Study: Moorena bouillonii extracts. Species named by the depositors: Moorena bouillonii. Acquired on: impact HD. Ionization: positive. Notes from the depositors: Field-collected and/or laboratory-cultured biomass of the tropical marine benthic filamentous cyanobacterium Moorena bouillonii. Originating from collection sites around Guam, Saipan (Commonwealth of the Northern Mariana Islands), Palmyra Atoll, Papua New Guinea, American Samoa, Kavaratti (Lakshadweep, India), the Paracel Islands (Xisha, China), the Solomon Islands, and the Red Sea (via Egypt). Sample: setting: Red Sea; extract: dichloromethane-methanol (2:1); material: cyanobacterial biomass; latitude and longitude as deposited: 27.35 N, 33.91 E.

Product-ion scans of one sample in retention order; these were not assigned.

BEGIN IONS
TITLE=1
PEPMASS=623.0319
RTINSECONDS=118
289.9322 52
331.9440 118
351.9507 80
393.9636 198
413.9710 142
415.9666 126
455.9831 177
457.9789 56
475.9904 197
477.9851 341
540.0040 950
541.0059 97
558.0152 299
623.0315 999
END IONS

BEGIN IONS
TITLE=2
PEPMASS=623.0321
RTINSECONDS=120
289.9313 59
331.9436 118
351.9510 77
393.9637 211
413.9710 138
415.9659 115
455.9826 187
457.9793 58
475.9897 201
477.9858 341
540.0040 885
541.0076 91
558.0149 302
623.0316 999
END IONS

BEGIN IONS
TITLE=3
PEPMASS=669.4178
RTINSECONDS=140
540.0080 49
622.0257 52
669.4202 999
END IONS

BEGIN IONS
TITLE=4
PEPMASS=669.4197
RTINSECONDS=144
622.0314 38
669.4193 999
END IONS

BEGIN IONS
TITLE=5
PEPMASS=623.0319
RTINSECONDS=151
289.9301 65
331.9437 112
351.9514 73
353.9478 51
393.9631 197
413.9706 142
415.9661 115
455.9826 190
475.9890 191
477.9852 359
540.0036 907
541.0059 106
558.0150 299
623.0318 999
END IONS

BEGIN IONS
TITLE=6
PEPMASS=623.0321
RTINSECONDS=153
289.9317 69
331.9439 134
351.9512 94
393.9637 213
413.9708 143
415.9666 142
455.9826 205
457.9786 68
475.9898 232
477.9850 385
540.0043 950
541.0059 107
558.0155 317
623.0320 999
END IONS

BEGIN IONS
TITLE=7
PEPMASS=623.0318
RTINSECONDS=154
289.9316 63
331.9434 100
351.9511 70
393.9641 189
413.9709 132
415.9665 127
455.9829 182
457.9795 52
475.9897 212
477.9855 332
540.0040 897
541.0063 99
558.0151 294
623.0323 999
END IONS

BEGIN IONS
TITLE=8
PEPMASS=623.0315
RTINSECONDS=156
289.9314 60
331.9438 107
351.9514 77
393.9633 204
413.9704 137
415.9660 118
455.9832 164
457.9792 62
475.9892 175
477.9850 326
540.0036 872
541.0070 100
558.0150 291
623.0308 999
END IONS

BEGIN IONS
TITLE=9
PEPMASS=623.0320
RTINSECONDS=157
289.9315 63
331.9438 96
351.9514 71
393.9634 188
413.9702 124
415.9657 115
455.9828 183
457.9787 54
475.9898 191
477.9856 337
540.0036 845
541.0068 95
558.0155 294
623.0321 999
END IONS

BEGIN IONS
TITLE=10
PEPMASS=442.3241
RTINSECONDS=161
440.3180 102
442.3248 999
END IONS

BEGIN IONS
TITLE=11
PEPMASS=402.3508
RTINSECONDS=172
115.9322 138
123.0905 23
133.9455 60
164.9631 17
229.9066 26
269.9243 17
283.2508 999
284.2530 175
285.2564 24
331.9428 18
353.9442 18
393.9609 26
400.2785 68
402.3471 46
END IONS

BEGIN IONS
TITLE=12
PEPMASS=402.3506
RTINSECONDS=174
72.9025 32
113.9372 21
115.9315 152
130.0989 31
133.9438 132
151.9574 31
283.2507 999
284.2537 204
285.2542 20
289.9313 19
304.2474 19
393.9652 27
395.9531 21
400.2760 53
END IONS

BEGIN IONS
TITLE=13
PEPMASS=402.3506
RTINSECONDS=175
95.0540 23
115.9326 107
119.0588 18
130.0984 20
133.9456 118
151.9572 26
164.9604 27
283.2508 999
284.2539 161
285.2569 28
304.2518 20
373.9600 21
400.2775 69
402.3497 60
END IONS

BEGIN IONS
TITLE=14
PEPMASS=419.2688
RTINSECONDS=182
114.0998 143
127.0115 49
130.1003 98
149.0012 38
417.2542 51
419.2701 999
END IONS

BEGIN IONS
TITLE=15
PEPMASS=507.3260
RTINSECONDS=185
171.0409 22
358.1452 29
376.1609 40
386.1365 27
414.1364 71
418.1687 112
419.1710 23
420.1801 21
421.2174 30
474.1632 78
475.1687 27
507.3258 999
END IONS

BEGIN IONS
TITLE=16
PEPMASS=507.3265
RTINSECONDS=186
299.1144 13
358.1475 26
374.1731 13
376.1568 29
377.1637 15
386.1422 11
414.1396 44
418.1703 135
419.1718 53
421.2117 18
474.1618 146
475.1671 14
507.3260 999
END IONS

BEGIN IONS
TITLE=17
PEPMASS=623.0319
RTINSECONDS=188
289.9326 66
331.9437 118
351.9513 80
393.9635 207
413.9708 134
415.9665 115
455.9831 201
457.9796 61
475.9896 216
477.9856 369
540.0040 935
541.0066 101
558.0145 305
623.0318 999
END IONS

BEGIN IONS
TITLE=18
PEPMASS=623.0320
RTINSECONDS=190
289.9306 59
331.9437 106
351.9508 72
393.9635 196
413.9706 135
415.9650 123
455.9825 188
457.9776 59
475.9894 212
477.9851 337
540.0038 878
541.0064 107
558.0156 289
623.0316 999
END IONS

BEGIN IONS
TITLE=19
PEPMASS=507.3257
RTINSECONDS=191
263.0324 19
358.1451 18
374.1794 15
376.1591 24
381.1776 17
386.1450 16
418.1710 78
419.1777 15
421.2091 28
453.2137 23
474.1562 98
507.3261 999
END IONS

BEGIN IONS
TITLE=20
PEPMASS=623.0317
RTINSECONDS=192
289.9312 67
331.9433 121
351.9515 74
393.9634 214
413.9711 149
415.9661 130
455.9824 196
457.9797 66
475.9898 219
477.9860 401
540.0045 950
541.0063 107
558.0155 300
623.0324 999
END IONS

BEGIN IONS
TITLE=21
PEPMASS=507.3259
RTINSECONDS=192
243.1067 25
319.0941 18
358.1480 37
374.1784 20
375.1622 27
414.1383 19
418.1721 70
453.2026 22
474.1553 28
507.3260 999
END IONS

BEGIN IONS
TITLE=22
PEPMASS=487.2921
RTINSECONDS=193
263.0334 450
319.1007 722
320.1034 181
375.1641 999
376.1677 317
431.2313 116
END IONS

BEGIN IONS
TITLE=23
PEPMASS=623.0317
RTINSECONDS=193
289.9303 66
331.9437 104
351.9517 85
393.9637 214
413.9706 147
415.9665 130
455.9832 173
457.9793 56
475.9901 214
477.9857 364
540.0043 879
541.0078 100
558.0158 295
623.0319 999
END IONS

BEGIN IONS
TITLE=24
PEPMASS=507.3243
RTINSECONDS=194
319.1056 53
375.1655 72
507.3252 999
END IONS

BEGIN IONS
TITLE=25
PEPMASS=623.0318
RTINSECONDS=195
289.9311 64
331.9445 120
351.9506 74
393.9632 205
413.9710 123
415.9659 116
455.9824 169
457.9809 59
475.9892 200
477.9854 345
540.0041 891
541.0075 103
558.0150 290
623.0312 999
END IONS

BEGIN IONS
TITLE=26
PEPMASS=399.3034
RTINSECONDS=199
115.9321 279
133.9444 188
151.9569 78
332.9361 55
393.9576 107
399.3004 999
END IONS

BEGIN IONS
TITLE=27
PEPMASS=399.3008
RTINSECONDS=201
115.9318 222
117.9310 44
133.9448 164
287.9342 61
373.9566 53
399.3006 999
END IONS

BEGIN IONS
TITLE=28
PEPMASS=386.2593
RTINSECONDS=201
283.2536 55
386.2581 999
END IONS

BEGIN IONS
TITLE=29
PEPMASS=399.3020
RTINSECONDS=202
115.9318 156
133.9438 144
296.9136 48
331.9452 49
399.3004 999
END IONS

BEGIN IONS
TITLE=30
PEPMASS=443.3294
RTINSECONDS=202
442.3237 185
443.3292 999
END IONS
